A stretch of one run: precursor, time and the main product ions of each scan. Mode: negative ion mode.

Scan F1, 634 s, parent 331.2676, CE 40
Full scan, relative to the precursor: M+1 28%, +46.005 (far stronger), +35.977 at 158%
over 10%: m/z 295.2449; 313.2568; 331.2670
up to 10%: m/z 55.9044; 60.9739; 86.0212; 115.1284; 251.2549; 301.7776; 301.8104

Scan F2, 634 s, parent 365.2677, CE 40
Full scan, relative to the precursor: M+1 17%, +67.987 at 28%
over 10%: m/z 59.0127; 283.2641; 365.2689
up to 10%: m/z 93.0817; 179.0283; 268.1134; 297.1543; 301.7971

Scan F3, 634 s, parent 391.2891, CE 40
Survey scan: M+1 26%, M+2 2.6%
over 10%: m/z 59.0126

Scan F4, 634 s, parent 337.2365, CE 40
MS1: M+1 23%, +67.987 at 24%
over 10%: m/z 59.0128; 96.9591; 255.2327; 301.7901
up to 10%: m/z 50.0748

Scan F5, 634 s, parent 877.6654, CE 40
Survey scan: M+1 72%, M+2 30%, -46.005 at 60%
over 10%: m/z 154.1479; 301.8008; 377.1551; 495.3075; 699.5600; 741.6147

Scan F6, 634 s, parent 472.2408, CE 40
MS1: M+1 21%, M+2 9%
over 10%: m/z 61.9872; 124.0091; 301.8033; 461.9589

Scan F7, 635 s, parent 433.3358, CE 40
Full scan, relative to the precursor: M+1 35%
over 10%: m/z 59.0126
up to 10%: m/z 173.8315; 301.8060; 363.4384

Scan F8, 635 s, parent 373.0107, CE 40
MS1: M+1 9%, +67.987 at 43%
over 10%: m/z 59.0125; 61.9872; 126.9999; 131.8626; 141.0159; 153.9916; 154.0104; 209.7785; 258.1060; 301.7768; 318.0669; 336.3473

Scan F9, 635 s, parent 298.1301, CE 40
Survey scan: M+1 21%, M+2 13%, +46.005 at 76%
over 10%: m/z 60.9738; 166.0321; 184.0430
up to 10%: m/z 61.9873; 183.0117

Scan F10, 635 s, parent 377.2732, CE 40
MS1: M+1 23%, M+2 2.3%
over 10%: m/z 57.7019; 103.6624; 107.4467; 133.1005; 190.1758; 301.7863

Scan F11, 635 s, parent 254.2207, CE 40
over 10%: m/z 254.2207
up to 10%: m/z 107.4503; 120.3089

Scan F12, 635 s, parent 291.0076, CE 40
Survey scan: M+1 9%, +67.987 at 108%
over 10%: m/z 59.0126; 61.9873; 79.9561; 127.0000; 141.0162; 164.8123; 194.1087

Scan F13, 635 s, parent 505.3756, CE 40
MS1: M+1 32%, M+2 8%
over 10%: m/z 59.0126
up to 10%: m/z 445.3533

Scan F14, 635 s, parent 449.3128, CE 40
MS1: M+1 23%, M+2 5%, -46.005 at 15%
over 10%: m/z 73.0188; 98.9946; 111.8799; 218.1400; 301.7808

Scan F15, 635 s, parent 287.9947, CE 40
over 10%: m/z 59.0126
up to 10%: m/z 55.2798; 107.4535; 118.6139; 122.2832; 164.7590; 196.3514

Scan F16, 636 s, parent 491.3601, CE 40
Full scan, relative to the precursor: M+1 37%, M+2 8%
over 10%: m/z 164.2113; 301.7893; 305.9067; 338.2215

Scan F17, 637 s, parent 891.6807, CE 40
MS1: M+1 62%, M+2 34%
over 10%: m/z 230.1398; 238.9118; 247.8283; 301.7896; 566.2637; 699.5609; 741.6083; 831.6553

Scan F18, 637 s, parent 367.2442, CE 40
over 10%: m/z 61.9873; 193.0760; 202.9873; 301.7723; 301.8065; 354.7087

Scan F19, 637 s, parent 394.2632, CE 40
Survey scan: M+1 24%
over 10%: m/z 59.0128; 61.9870; 148.8178; 301.7836; 309.1728; 312.1729; 325.2085

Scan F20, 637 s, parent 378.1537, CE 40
over 10%: m/z 61.9870; 138.9985; 163.1341; 185.8018; 220.1474; 221.1550; 236.1047; 293.1786; 362.1201; 378.1570

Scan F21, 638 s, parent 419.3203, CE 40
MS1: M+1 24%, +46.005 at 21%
over 10%: m/z 59.0125; 61.0488; 95.0224; 197.2068; 255.2316; 300.3199; 301.7889; 305.0347; 337.2374; 357.1430; 403.2986

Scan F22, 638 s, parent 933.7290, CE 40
over 10%: m/z 109.1461; 257.1522; 301.7896; 741.6055; 873.7094

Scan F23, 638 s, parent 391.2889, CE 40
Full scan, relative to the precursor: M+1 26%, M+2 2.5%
over 10%: m/z 59.0125

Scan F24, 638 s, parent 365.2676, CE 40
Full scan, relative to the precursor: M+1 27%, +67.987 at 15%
over 10%: m/z 59.0126; 283.2649; 297.1520; 301.7956; 365.2679
up to 10%: m/z 61.9870; 74.9234

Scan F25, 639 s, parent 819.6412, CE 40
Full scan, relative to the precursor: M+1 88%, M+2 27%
over 10%: m/z 84.8937; 152.0555; 301.7996; 429.6875; 467.9930; 471.4294; 487.6694; 503.7122; 615.3290; 627.5228; 759.6214

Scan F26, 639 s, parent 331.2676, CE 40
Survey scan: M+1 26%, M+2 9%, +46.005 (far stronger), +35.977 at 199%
over 10%: m/z 295.2481; 313.2583; 331.2674
up to 10%: m/z 76.9688; 224.0475; 229.8251

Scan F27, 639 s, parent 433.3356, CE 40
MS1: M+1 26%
over 10%: m/z 59.0126; 301.7910
up to 10%: m/z 61.9871; 141.9511; 253.8833; 282.3300

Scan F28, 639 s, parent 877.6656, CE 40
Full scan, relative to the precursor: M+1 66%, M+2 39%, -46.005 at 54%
over 10%: m/z 107.1468; 301.8040; 601.9217; 699.5673; 765.3399

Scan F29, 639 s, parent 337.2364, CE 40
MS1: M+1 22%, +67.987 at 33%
over 10%: m/z 59.0127; 96.9588; 255.2330; 337.2383
up to 10%: m/z 137.9473; 211.9611; 301.8033; 328.3160

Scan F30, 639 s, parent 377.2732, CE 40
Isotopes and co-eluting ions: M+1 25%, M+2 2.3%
over 10%: m/z 104.0544; 114.0134; 114.0764; 197.0892; 301.7951

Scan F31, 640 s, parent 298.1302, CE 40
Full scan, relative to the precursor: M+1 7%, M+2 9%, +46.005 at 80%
over 10%: m/z 60.9738; 166.0325; 184.0429
up to 10%: m/z 52.0434; 61.9872; 63.0101; 164.0175; 183.0101; 184.0151

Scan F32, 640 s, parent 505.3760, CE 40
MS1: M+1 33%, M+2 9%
over 10%: m/z 59.0126
up to 10%: m/z 301.7923; 331.2687; 445.3589

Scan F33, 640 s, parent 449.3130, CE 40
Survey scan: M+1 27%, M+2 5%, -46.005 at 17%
over 10%: m/z 59.0125; 72.6418; 110.6793; 179.6742; 301.7733; 301.8070

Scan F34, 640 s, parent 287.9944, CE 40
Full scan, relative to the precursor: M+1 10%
over 10%: m/z 59.0125
up to 10%: m/z 61.9874; 118.9340; 227.9728

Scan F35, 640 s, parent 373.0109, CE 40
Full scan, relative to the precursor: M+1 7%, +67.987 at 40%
over 10%: m/z 59.0127; 61.9875; 86.0265; 127.0002; 141.0166; 301.8030; 331.2676

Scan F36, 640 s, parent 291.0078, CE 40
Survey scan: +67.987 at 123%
over 10%: m/z 55.0379; 59.0126; 61.9871; 127.0001; 141.0159; 141.0511; 194.1717; 215.7896

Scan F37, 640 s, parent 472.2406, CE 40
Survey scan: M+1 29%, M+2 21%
over 10%: m/z 61.9870; 114.1361; 188.8430; 301.8051; 356.9940

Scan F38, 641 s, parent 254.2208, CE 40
over 10%: m/z 254.2206
up to 10%: m/z 77.7944; 84.7293; 96.7654; 99.7102

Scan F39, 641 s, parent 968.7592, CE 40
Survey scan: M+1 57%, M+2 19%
over 10%: m/z 219.0398; 284.8300; 301.8005; 321.2736; 552.2213; 776.5412; 908.6459

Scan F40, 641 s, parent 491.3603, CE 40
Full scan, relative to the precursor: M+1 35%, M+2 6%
over 10%: m/z 163.9699; 301.7733; 312.9895; 472.9602

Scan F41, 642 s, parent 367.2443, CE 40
over 10%: m/z 61.9872; 202.9861; 225.9673; 231.1740; 287.7440; 297.7095; 301.8005

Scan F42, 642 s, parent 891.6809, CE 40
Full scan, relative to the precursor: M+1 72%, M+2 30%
over 10%: m/z 99.1051; 301.8044; 321.0857; 699.5652; 741.6082; 831.6569

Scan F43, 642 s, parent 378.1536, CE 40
over 10%: m/z 61.9871; 220.1457; 221.1543; 236.1049; 293.1773; 378.1531
up to 10%: m/z 192.1159; 193.1595; 301.7701; 301.8040

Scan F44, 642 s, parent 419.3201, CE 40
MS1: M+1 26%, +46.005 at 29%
over 10%: m/z 56.0678; 59.0125; 156.0071; 255.2342; 267.8097; 301.8034; 312.1864; 351.9996

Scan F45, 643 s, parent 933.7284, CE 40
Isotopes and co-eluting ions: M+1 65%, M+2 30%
over 10%: m/z 103.0321; 301.8057; 645.5786; 741.6081; 814.2978; 816.6511; 873.7104
up to 10%: m/z 158.2077

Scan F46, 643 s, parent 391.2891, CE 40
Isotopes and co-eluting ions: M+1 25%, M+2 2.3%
over 10%: m/z 59.0125

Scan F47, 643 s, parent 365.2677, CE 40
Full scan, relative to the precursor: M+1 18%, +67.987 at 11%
over 10%: m/z 59.0128; 283.2646; 365.2674
up to 10%: m/z 61.0422; 70.0580; 136.9376; 201.0248; 283.2989; 297.1104; 297.1512; 301.7999

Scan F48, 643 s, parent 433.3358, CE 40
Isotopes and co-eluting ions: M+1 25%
over 10%: m/z 59.0125; 301.7842
up to 10%: m/z 105.8900; 119.8937; 283.2614

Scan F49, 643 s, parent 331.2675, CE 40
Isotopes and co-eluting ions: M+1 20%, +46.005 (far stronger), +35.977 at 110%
over 10%: m/z 295.2467; 313.2565; 331.2674
up to 10%: m/z 60.9738; 76.9688; 102.0828; 112.9849; 301.7918

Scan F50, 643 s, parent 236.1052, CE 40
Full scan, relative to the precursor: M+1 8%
over 10%: m/z 59.0129; 61.9871; 148.0520; 177.0914; 192.1147; 236.1043
up to 10%: m/z 79.9562; 86.0986; 218.0923

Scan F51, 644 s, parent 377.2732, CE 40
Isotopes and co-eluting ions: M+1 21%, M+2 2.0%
over 10%: m/z 55.9018; 206.1861; 212.9882; 229.0465; 301.8031; 316.1182

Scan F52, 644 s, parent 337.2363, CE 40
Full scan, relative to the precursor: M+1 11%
over 10%: m/z 59.0128; 255.2324
up to 10%: m/z 80.0928; 96.9588; 133.9733; 169.8112; 171.7957; 203.2115; 203.8952; 301.7777

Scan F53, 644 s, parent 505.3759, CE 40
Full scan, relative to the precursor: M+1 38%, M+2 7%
over 10%: m/z 59.0126
up to 10%: m/z 331.2683; 445.3522

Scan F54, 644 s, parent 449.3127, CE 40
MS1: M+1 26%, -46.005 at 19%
over 10%: m/z 51.9875; 55.0359; 264.8473; 301.7888; 302.2914

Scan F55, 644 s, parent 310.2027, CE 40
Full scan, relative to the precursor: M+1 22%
over 10%: m/z 98.0236; 266.2136; 301.8004
up to 10%: m/z 61.9873; 96.9591; 184.9053; 248.2029

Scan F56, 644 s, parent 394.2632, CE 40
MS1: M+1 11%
over 10%: m/z 59.0125; 61.9872; 301.7729; 309.1723; 383.2720; 389.7649

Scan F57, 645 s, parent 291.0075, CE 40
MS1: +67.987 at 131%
over 10%: m/z 59.0125; 61.9873; 79.9563; 127.0001; 141.0159
up to 10%: m/z 129.1298

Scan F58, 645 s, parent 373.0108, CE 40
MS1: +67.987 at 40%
over 10%: m/z 59.0125; 127.0002; 141.0160; 301.7723; 331.2691
up to 10%: m/z 68.0466

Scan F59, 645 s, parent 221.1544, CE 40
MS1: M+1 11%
over 10%: m/z 221.1542
up to 10%: m/z 59.0126; 60.9573; 89.9243; 96.0774; 96.9590; 139.0004; 153.0160; 153.1408; 174.9545; 178.9840

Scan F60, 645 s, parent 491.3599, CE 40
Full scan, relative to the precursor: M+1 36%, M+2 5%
over 10%: m/z 119.9157; 121.9187; 231.0267; 301.7907; 393.9836; 419.2481

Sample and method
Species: Homo sapiens
Instrument: Thermo Q Exactive HF hybrid Orbitrap
Time: 4 days
Treatment: mock infection (DMEM only)
Strain: A549
Material: A549 cells
Project: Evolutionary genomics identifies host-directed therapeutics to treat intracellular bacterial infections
